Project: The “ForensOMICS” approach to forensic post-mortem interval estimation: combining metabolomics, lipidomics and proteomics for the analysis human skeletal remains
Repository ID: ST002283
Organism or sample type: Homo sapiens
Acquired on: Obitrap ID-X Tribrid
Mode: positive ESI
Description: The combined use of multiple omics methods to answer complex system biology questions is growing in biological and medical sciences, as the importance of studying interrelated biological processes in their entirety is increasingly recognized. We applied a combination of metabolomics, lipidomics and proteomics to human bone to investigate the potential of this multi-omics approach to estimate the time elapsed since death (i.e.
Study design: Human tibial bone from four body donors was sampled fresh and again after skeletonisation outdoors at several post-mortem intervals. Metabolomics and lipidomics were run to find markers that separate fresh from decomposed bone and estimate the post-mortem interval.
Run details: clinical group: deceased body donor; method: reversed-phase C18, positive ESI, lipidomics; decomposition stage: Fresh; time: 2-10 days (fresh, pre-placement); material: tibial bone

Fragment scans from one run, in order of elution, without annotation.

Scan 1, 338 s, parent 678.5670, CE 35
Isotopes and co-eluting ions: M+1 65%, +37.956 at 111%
- Vs [50-100%]: 615.499
- S [15-50%]: 184.073, 277.217, 351.254
- M [4-15%]: 179.143, 185.077, 339.289, 420.257, 542.815, 678.573

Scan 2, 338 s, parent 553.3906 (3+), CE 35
- Vs [50-100%]: 553.390
- S [15-50%]: 313.181
- M [4-15%]: 173.462
- W [0-4%]: 147.351, 147.360, 147.370, 177.113, 263.199, 935.635, 1123.358

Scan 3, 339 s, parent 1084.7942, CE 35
- Vs [50-100%]: 553.390, 554.393
- S [15-50%]: 313.181
- M [4-15%]: 144.073, 154.895, 227.960, 228.901, 314.184, 419.962, 836.616

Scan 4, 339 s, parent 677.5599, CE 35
- Vs [50-100%]: 184.074
- M [4-15%]: 86.096, 125.000
- W [0-4%]: 104.107, 677.561

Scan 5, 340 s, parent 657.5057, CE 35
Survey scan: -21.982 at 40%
- Vs [50-100%]: 657.507
- M [4-15%]: 89.060, 133.086
- W [0-4%]: 90.063, 157.887, 221.138, 241.757, 394.013

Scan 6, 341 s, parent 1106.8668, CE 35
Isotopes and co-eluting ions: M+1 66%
- Vs [50-100%]: 531.408
- S [15-50%]: 105.000
- M [4-15%]: 273.188, 345.210
- W [0-4%]: 291.198, 424.799, 513.396, 733.459, 828.377, 854.727

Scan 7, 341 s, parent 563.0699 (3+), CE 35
- Vs [50-100%]: 173.456, 173.466, 547.332
- S [15-50%]: 177.112, 193.017, 518.591, 1274.074, 1311.657, 1336.641, 1476.249

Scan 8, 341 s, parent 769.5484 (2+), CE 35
- Vs [50-100%]: 133.086, 177.112
- S [15-50%]: 173.459, 221.138, 341.342, 769.547
- M [4-15%]: 199.126, 385.369, 761.534, 1257.911

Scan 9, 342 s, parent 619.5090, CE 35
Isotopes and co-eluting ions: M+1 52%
- Vs [50-100%]: 89.107
- M [4-15%]: 174.137, 531.410
- W [0-4%]: 111.047, 134.043, 137.082, 147.038, 153.977, 347.242, 351.069

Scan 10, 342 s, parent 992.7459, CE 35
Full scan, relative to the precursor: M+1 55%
- Vs [50-100%]: 119.911, 132.009, 151.832, 168.117, 322.074, 373.772, 428.288, 775.463, 805.093

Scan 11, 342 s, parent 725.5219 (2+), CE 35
- Vs [50-100%]: 133.086, 173.460, 184.073
- S [15-50%]: 177.112
- M [4-15%]: 134.089, 221.138, 353.219, 658.756, 915.204, 1034.325

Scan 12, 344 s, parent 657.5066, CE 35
- Vs [50-100%]: 657.506
- M [4-15%]: 89.059
- W [0-4%]: 133.086, 170.813, 248.015, 263.234, 339.819, 350.017, 440.011

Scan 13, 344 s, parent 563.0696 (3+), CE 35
- Vs [50-100%]: 173.456, 173.466, 193.017, 289.184, 547.332, 547.405
- S [15-50%]: 177.112, 211.027, 359.030, 379.217

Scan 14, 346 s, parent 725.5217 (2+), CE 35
- Vs [50-100%]: 133.086, 173.464
- S [15-50%]: 173.454, 177.112, 717.508
- M [4-15%]: 134.089, 342.345, 377.490, 437.924, 815.866

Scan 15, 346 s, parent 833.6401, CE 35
- Vs [50-100%]: 89.060, 133.086, 177.113, 499.112, 816.612, 833.638
- S [15-50%]: 141.105, 259.225, 339.177, 485.348

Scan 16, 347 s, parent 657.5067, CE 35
- Vs [50-100%]: 657.507
- M [4-15%]: 89.060
- W [0-4%]: 133.086, 177.112, 352.027

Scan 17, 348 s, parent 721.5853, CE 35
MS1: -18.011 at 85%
- Vs [50-100%]: 184.075
- M [4-15%]: 86.097, 125.001
- W [0-4%]: 89.925, 109.075, 174.859, 314.914, 338.293, 614.602, 721.586

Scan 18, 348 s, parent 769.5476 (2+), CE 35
- Vs [50-100%]: 133.086, 173.465
- S [15-50%]: 131.070, 173.455, 175.097, 177.112, 221.138, 265.165
- M [4-15%]: 309.261, 960.586

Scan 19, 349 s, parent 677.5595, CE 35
- Vs [50-100%]: 184.073
- M [4-15%]: 86.096, 125.000, 677.564
- W [0-4%]: 81.055, 216.034, 277.942, 447.430, 479.147, 533.348

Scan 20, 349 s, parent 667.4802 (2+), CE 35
- Vs [50-100%]: 173.458
- S [15-50%]: 133.086, 173.467, 177.112
- M [4-15%]: 436.337, 511.844, 639.272, 805.357, 806.708, 843.802

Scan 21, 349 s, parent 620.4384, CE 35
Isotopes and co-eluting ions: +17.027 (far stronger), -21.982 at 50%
- Vs [50-100%]: 620.442
- S [15-50%]: 89.060, 104.107, 133.086, 165.091, 227.201, 233.190, 277.216, 603.409
- M [4-15%]: 491.287

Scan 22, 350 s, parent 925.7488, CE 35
- Vs [50-100%]: 126.129, 133.086, 173.922, 206.873, 213.272, 268.218, 425.266, 519.079, 531.344, 535.162

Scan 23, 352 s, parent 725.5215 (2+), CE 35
- Vs [50-100%]: 133.086, 173.463
- S [15-50%]: 173.454, 177.112, 184.073, 221.138, 718.513, 727.026
- M [4-15%]: 1082.797, 1214.882

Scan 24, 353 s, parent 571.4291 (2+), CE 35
- Vs [50-100%]: 133.086, 173.461, 555.435
- S [15-50%]: 134.089, 177.112, 221.138, 371.228, 372.232, 373.235, 573.362

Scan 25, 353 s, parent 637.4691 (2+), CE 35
- Vs [50-100%]: 173.461
- S [15-50%]: 133.086
- M [4-15%]: 216.228, 319.146, 340.375, 442.329, 618.811, 718.413, 916.356, 1016.208

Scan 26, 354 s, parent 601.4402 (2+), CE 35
- Vs [50-100%]: 133.086, 173.458
- S [15-50%]: 173.467, 177.112, 222.143, 585.449, 686.851
- M [4-15%]: 365.058, 473.293, 1179.914

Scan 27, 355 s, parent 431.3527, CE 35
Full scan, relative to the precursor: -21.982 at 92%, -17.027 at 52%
- Vs [50-100%]: 164.920, 167.070, 431.353
- S [15-50%]: 117.011, 255.091, 294.879, 298.676, 364.735, 374.822

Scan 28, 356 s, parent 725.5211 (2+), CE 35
- Vs [50-100%]: 173.457, 184.073
- S [15-50%]: 133.086, 173.466, 177.112, 727.578
- M [4-15%]: 477.945, 643.116, 873.337, 1202.809

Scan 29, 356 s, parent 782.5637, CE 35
- Vs [50-100%]: 184.073
- S [15-50%]: 412.886, 602.453
- M [4-15%]: 86.096, 99.062, 103.963, 105.121, 138.938, 195.203, 210.979

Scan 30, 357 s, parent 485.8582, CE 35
- Vs [50-100%]: 89.060, 133.086
- S [15-50%]: 137.044, 169.040, 174.177, 227.019, 307.016, 355.030, 378.397, 427.154

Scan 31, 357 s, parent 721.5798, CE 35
- Vs [50-100%]: 184.075, 282.281
- S [15-50%]: 89.108, 166.171, 251.196, 301.824, 314.959, 401.737, 478.708, 680.007

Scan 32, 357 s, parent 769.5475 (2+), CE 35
- Vs [50-100%]: 133.086, 173.462, 177.112
- S [15-50%]: 199.125, 221.138, 769.547
- M [4-15%]: 283.175, 341.342, 385.370, 1092.674

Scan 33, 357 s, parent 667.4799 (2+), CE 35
- Vs [50-100%]: 133.086, 173.457, 173.466
- S [15-50%]: 177.112, 383.305
- M [4-15%]: 221.139, 233.928, 566.729, 1248.425, 1262.322

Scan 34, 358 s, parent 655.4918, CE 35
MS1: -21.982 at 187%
- Vs [50-100%]: 655.491
- M [4-15%]: 317.209
- W [0-4%]: 89.060, 97.015, 111.978, 119.077, 141.951, 146.004, 158.196, 242.020

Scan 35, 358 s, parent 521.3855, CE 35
- Vs [50-100%]: 89.060, 133.086, 190.769, 311.766
- S [15-50%]: 126.912, 143.991, 154.001, 289.759, 372.994, 484.924

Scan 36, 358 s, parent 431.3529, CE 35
- Vs [50-100%]: 167.070, 266.893, 353.374, 431.353
- S [15-50%]: 67.896, 151.075, 164.921, 281.765, 316.868, 404.229

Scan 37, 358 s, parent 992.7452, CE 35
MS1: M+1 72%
- Vs [50-100%]: 170.212, 208.126, 209.176, 234.821, 431.458, 472.691, 530.016, 535.696

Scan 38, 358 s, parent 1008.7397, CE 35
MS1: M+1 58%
- Vs [50-100%]: 103.110, 103.972, 105.988, 134.138, 159.864, 227.948, 336.054, 436.748

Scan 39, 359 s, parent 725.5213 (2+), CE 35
- Vs [50-100%]: 173.460, 184.073
- S [15-50%]: 133.086, 177.112, 727.573
- M [4-15%]: 306.906, 308.071, 309.190, 392.720, 1218.613

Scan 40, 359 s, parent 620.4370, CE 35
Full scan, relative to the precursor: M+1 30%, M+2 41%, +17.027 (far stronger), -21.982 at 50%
- Vs [50-100%]: 620.443
- S [15-50%]: 89.060, 121.064, 133.086, 227.201, 233.190, 277.216, 603.410
- M [4-15%]: 87.044, 165.091

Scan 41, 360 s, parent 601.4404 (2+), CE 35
- Vs [50-100%]: 133.086, 173.456, 173.465
- S [15-50%]: 177.112, 199.126, 221.138, 417.261, 573.950, 881.383, 942.893

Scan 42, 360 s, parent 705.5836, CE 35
- Vs [50-100%]: 89.060, 133.087, 184.075
- S [15-50%]: 177.113, 185.078, 286.721, 305.206, 339.292, 512.853, 553.788

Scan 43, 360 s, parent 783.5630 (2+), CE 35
- Vs [50-100%]: 173.460
- S [15-50%]: 133.086, 177.112, 184.073, 783.573, 989.635, 1023.432, 1040.299, 1076.323
- M [4-15%]: 253.419

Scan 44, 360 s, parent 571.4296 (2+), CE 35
- Vs [50-100%]: 133.086, 173.455, 173.465
- S [15-50%]: 177.112, 337.801, 371.229, 415.254, 429.267, 555.436, 573.361

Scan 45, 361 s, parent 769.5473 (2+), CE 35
- Vs [50-100%]: 133.086, 173.459
- S [15-50%]: 177.112, 221.139
- M [4-15%]: 199.125, 243.151, 243.348, 375.941, 385.371, 769.549

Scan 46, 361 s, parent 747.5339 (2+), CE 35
- Vs [50-100%]: 133.086, 173.462
- S [15-50%]: 134.089, 177.112, 184.073
- M [4-15%]: 221.139, 388.598, 731.540, 749.043, 749.536

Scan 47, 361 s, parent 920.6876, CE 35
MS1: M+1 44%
- Vs [50-100%]: 133.086
- S [15-50%]: 102.902, 123.856, 188.177, 189.167, 192.984, 253.261, 280.929, 289.772, 430.235

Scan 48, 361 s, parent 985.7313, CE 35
- Vs [50-100%]: 897.638, 985.732
- S [15-50%]: 109.999, 151.924, 206.961, 377.085, 751.882, 761.979, 786.989, 934.213

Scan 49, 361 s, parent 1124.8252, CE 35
- Vs [50-100%]: 133.086, 139.171, 256.813, 368.374, 412.701, 425.148, 487.106, 493.792, 602.635, 745.132

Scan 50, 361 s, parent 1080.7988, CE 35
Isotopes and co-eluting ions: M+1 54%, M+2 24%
- Vs [50-100%]: 133.086, 237.888, 275.777, 342.165, 380.415, 563.685, 636.633, 714.891, 810.723, 828.528

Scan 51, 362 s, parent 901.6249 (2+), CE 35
- Vs [50-100%]: 147.359, 173.463
- S [15-50%]: 147.348, 147.367, 147.378, 147.387, 312.863, 367.290, 1037.261, 1703.986

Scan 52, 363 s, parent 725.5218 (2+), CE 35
- Vs [50-100%]: 133.086, 177.112
- S [15-50%]: 134.089, 173.455, 173.465, 221.139, 341.343
- M [4-15%]: 385.368, 717.510, 1169.855

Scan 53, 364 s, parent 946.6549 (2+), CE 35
- Vs [50-100%]: 173.461
- M [4-15%]: 213.274, 311.987, 370.408, 411.540, 484.839, 493.090, 908.156, 1371.197, 1476.096

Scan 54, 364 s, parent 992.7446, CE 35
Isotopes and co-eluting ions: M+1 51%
- Vs [50-100%]: 100.969, 115.978, 125.893, 134.897, 546.081
- S [15-50%]: 98.044

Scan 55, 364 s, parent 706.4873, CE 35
- Vs [50-100%]: 89.060, 133.086, 162.097, 198.039, 322.108, 380.667, 421.859

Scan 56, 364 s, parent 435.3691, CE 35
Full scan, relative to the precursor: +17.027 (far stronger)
- Vs [50-100%]: 78.075, 166.823, 338.652, 374.902, 405.023, 414.826

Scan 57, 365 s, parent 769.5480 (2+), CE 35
- Vs [50-100%]: 133.086
- S [15-50%]: 173.460, 177.112, 221.138, 341.342, 769.548
- M [4-15%]: 199.125, 385.369, 761.536, 872.542

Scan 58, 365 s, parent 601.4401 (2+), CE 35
- Vs [50-100%]: 133.086, 173.463
- S [15-50%]: 173.455, 173.468, 173.470, 177.113, 221.138
- M [4-15%]: 201.090, 313.472, 593.928

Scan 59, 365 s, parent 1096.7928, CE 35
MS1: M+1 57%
- Vs [50-100%]: 113.052, 146.062, 148.920, 152.887, 237.948, 451.659, 459.131, 586.688
- S [15-50%]: 108.911

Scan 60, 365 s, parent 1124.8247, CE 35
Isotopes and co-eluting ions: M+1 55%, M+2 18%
- Vs [50-100%]: 133.086, 662.264
- S [15-50%]: 177.112, 204.962, 515.821, 574.706, 731.957, 902.323, 1036.253, 1117.518

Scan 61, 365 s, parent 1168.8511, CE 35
- Vs [50-100%]: 133.086, 160.905, 175.097, 197.158, 372.917, 520.156, 555.287, 684.576, 946.289, 1020.373

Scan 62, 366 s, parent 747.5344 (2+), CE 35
- Vs [50-100%]: 133.086, 173.462
- S [15-50%]: 177.112
- M [4-15%]: 221.138, 385.368, 412.344, 731.545, 749.542, 1110.009, 1245.163

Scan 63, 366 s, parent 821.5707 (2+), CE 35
- Vs [50-100%]: 173.462
- M [4-15%]: 177.112, 202.688, 356.057, 458.574, 488.958, 509.383, 538.931, 599.507, 668.109

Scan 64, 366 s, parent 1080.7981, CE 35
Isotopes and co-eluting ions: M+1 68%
- Vs [50-100%]: 133.086, 177.112, 249.779, 445.901, 487.836, 494.863, 526.539, 609.201, 1062.957, 1064.772

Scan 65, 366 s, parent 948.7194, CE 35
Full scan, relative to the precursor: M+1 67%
- Vs [50-100%]: 133.086, 177.113
- S [15-50%]: 102.871, 163.192, 186.781, 332.941, 435.443, 575.847

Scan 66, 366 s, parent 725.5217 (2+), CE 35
- Vs [50-100%]: 133.086
- S [15-50%]: 173.455, 173.465, 177.112, 221.138, 717.509
- M [4-15%]: 199.125, 341.342, 1125.828, 1213.879

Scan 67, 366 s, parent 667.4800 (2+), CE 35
- Vs [50-100%]: 133.086, 173.463
- S [15-50%]: 173.454, 177.112, 669.418
- M [4-15%]: 134.089, 221.139, 323.636, 1045.277, 1308.729

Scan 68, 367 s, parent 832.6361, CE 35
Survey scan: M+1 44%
- Vs [50-100%]: 89.060, 133.086, 432.212, 501.946, 506.354, 715.468
- S [15-50%]: 126.016, 132.166, 199.030, 234.094

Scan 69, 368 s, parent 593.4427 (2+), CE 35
- Vs [50-100%]: 167.118
- S [15-50%]: 173.464, 595.482
- M [4-15%]: 133.086, 165.091, 173.455, 247.391, 249.983, 352.015, 971.635

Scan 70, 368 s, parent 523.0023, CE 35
- Vs [50-100%]: 173.460
- S [15-50%]: 133.086, 147.341, 147.351, 147.361, 147.371, 147.381, 173.700
- M [4-15%]: 147.332, 386.867

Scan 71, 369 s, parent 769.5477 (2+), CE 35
- Vs [50-100%]: 133.086, 173.462, 177.112
- S [15-50%]: 221.138, 769.546
- M [4-15%]: 251.665, 341.343, 353.218, 1212.869, 1301.936

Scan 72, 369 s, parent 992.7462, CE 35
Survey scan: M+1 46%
- Vs [50-100%]: 133.086
- S [15-50%]: 177.112, 212.016, 245.812, 375.340, 576.643, 718.672, 755.951, 810.049, 976.727

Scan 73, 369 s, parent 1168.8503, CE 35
- Vs [50-100%]: 133.086, 232.241, 271.919, 274.318, 396.726, 401.870, 412.932, 417.978, 967.796, 1035.670

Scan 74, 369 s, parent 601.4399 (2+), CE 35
- Vs [50-100%]: 173.464
- S [15-50%]: 133.086, 173.455, 177.112, 178.116
- M [4-15%]: 134.090, 221.139, 313.310, 417.259, 899.835

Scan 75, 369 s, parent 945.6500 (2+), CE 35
- Vs [50-100%]: 173.455, 173.465
- S [15-50%]: 757.214, 1280.675, 1712.202
- M [4-15%]: 181.716, 277.689, 334.856, 428.442, 879.588

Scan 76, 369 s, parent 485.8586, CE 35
- Vs [50-100%]: 89.060, 133.086
- S [15-50%]: 130.092, 160.197, 289.946, 473.920

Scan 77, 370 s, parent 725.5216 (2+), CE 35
- Vs [50-100%]: 133.086, 173.458
- S [15-50%]: 177.112, 221.139, 718.009, 962.593, 1057.167
- M [4-15%]: 290.888, 319.719, 482.519

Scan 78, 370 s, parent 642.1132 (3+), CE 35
- Vs [50-100%]: 173.456, 173.465
- S [15-50%]: 177.112, 241.217, 429.236, 597.456, 607.320, 961.259, 1770.671, 1922.084

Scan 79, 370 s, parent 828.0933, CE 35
- Vs [50-100%]: 184.073
- S [15-50%]: 821.382
- M [4-15%]: 89.059, 141.900, 202.998, 273.176, 426.398, 587.678, 651.973, 704.317

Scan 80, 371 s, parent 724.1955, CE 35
- Vs [50-100%]: 161.018, 212.804, 309.260, 321.033, 429.115, 433.189, 446.366, 626.232

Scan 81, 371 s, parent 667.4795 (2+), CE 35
- Vs [50-100%]: 173.459
- S [15-50%]: 133.086, 177.112
- M [4-15%]: 154.812, 206.066, 228.854, 323.293, 626.806, 669.419, 841.336

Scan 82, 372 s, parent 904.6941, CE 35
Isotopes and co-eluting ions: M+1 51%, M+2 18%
- Vs [50-100%]: 116.147, 133.086, 138.878, 150.174, 151.136, 356.128, 502.304, 515.692, 520.112
- S [15-50%]: 119.053

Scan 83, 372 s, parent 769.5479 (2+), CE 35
- Vs [50-100%]: 133.086, 177.112
- S [15-50%]: 173.456, 173.466, 221.138, 769.544
- M [4-15%]: 199.126, 309.191, 341.342, 761.534

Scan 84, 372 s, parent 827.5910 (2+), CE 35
- Vs [50-100%]: 173.463, 184.073
- S [15-50%]: 147.336, 147.346, 147.356, 147.365, 147.376, 739.509, 827.590, 1598.732

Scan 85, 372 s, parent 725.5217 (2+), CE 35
- Vs [50-100%]: 133.086, 173.458, 177.112
- S [15-50%]: 134.089, 221.138, 341.342, 717.511, 744.403, 1024.014, 1213.877

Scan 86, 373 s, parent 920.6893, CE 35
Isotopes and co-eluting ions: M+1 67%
- Vs [50-100%]: 133.086, 161.110, 218.760, 228.071, 244.891, 420.991, 493.339, 790.863, 795.202, 904.675

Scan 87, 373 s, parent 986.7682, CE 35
- Vs [50-100%]: 173.458
- S [15-50%]: 173.467
- M [4-15%]: 99.474, 103.639, 105.835, 122.593, 136.781, 148.242, 273.792, 955.810

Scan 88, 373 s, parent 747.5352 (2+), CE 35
- Vs [50-100%]: 133.086, 173.455, 173.465
- S [15-50%]: 134.089, 177.112, 221.139, 749.037, 749.531
- M [4-15%]: 222.141, 731.545

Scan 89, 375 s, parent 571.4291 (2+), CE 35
- Vs [50-100%]: 133.086
- S [15-50%]: 134.089, 147.350, 147.359, 173.456, 173.466, 177.112, 221.139, 555.437, 573.365

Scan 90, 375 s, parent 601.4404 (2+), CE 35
- Vs [50-100%]: 173.462
- S [15-50%]: 133.086, 177.112
- M [4-15%]: 257.847, 275.494, 416.258, 417.262, 432.721, 585.451, 918.486

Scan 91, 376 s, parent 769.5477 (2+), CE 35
- Vs [50-100%]: 133.086, 173.458
- S [15-50%]: 173.467, 177.112, 221.138, 769.546
- M [4-15%]: 309.192, 341.342, 761.534, 1169.852

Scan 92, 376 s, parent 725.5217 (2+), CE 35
- Vs [50-100%]: 133.086, 173.463
- S [15-50%]: 177.112, 341.342, 543.494
- M [4-15%]: 134.089, 175.097, 221.138, 718.012, 1213.882

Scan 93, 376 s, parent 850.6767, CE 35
- Vs [50-100%]: 133.086, 177.113, 261.969, 493.393, 655.983
- S [15-50%]: 89.060, 100.063, 109.914, 127.107, 157.203

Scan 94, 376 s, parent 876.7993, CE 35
- Vs [50-100%]: 133.086, 177.112, 859.636
- S [15-50%]: 148.100, 174.983, 315.896, 547.846, 690.870, 707.173, 803.334

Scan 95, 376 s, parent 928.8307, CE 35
- Vs [50-100%]: 170.861, 172.830, 211.232, 307.774, 421.005, 421.815, 919.007
- S [15-50%]: 104.012, 119.965

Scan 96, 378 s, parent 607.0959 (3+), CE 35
- Vs [50-100%]: 173.463
- S [15-50%]: 173.454, 177.112, 1168.855
- M [4-15%]: 156.054, 429.730, 637.922, 1016.944, 1169.859, 1479.106

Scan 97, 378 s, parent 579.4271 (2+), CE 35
- Vs [50-100%]: 133.086, 173.456, 173.465
- S [15-50%]: 134.089, 177.112, 180.767, 251.547, 612.491, 653.350, 653.414

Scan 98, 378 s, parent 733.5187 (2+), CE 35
- Vs [50-100%]: 173.460
- S [15-50%]: 133.086, 177.112
- M [4-15%]: 134.089, 180.787, 221.139, 265.252, 534.604, 652.468, 773.275

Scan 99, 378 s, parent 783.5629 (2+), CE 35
- Vs [50-100%]: 173.464
- S [15-50%]: 173.454
- M [4-15%]: 177.112, 327.859, 484.208, 700.508, 783.574, 848.533, 1029.492, 1491.792

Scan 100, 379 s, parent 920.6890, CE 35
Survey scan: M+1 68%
- Vs [50-100%]: 133.086, 223.830, 257.889, 299.938, 317.834, 372.014, 476.825, 548.074, 640.826, 804.632
